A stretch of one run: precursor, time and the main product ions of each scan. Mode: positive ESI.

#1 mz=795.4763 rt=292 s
795.476 100.0
441.307 60.6
183.149 57.9
231.170 55.6
326.169 52.3
280.163 47.3
393.251 40.7
227.101 40.3
308.159 34.5
199.106 34.4

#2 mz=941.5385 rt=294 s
941.536 100.0
292.128 99.4
421.172 79.7
136.075 53.3
441.306 36.1
181.096 33.5
730.377 24.4
730.956 22.2
231.169 20.1
197.128 19.8

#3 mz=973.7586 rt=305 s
136.074 100.0
957.544 94.2
957.877 83.8
919.850 83.1
870.827 81.6
231.169 78.2
920.184 71.5
169.132 66.6
871.161 60.8
957.208 60.2

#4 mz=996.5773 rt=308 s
136.074 100.0
231.169 82.1
169.132 69.3
957.543 64.2
730.958 61.9
441.306 50.4
908.519 48.1
421.171 48.0
908.860 47.1
120.078 46.6

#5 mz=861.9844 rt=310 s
861.981 100.0
437.200 9.7
211.143 9.6
812.445 8.5
409.210 8.2
197.126 7.6
231.166 6.7
159.114 6.0
169.132 5.6
338.131 5.2

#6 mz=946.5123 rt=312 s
491.250 100.0
227.102 81.1
326.170 68.4
735.373 33.2
492.253 27.1
471.224 21.4
806.412 20.3
199.106 18.7
265.155 18.6
245.128 15.4

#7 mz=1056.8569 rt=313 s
310.212 100.0
169.133 95.6
197.128 88.8
136.074 79.6
730.954 74.9
441.306 67.3
231.170 65.2
731.454 62.5
292.127 56.5
258.108 49.5

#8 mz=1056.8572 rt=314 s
169.132 100.0
310.210 74.8
136.074 69.3
197.126 68.5
730.954 64.8
231.169 64.4
292.127 55.7
441.308 54.4
213.159 45.8
731.453 39.0

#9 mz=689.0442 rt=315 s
187.106 100.0
136.074 25.7
642.432 24.5
617.678 22.4
142.085 19.6
617.343 15.0
188.107 14.8
618.017 12.3
288.197 11.7
514.369 11.4

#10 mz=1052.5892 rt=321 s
491.249 100.0
735.371 52.9
227.101 46.3
326.171 40.3
492.253 29.2
806.412 28.2
736.375 26.6
471.222 20.4
807.412 16.9
570.289 13.9

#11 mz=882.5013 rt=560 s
305.979 100.0
882.493 50.1
306.978 18.2
303.986 7.5
880.500 5.6
283.017 4.5
782.562 4.1
284.000 3.8
184.072 3.4
577.521 3.4

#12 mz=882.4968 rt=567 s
305.979 100.0
882.495 39.4
306.981 14.3
303.983 6.5
603.535 5.0
880.488 4.1
184.073 3.8
307.986 3.5
782.564 2.9
577.515 2.8

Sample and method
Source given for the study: food metagenome
Mass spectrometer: maXis
Extract: ethanol-water (19:1)
Method: C18 reverse phase UHPLC, maXis Impact HD, ESI positive, LC-MS/MS
Material: Pecorino Crusca Antico 2 years
Project: GFOP - Food - Italy - Italy plate1
Accession: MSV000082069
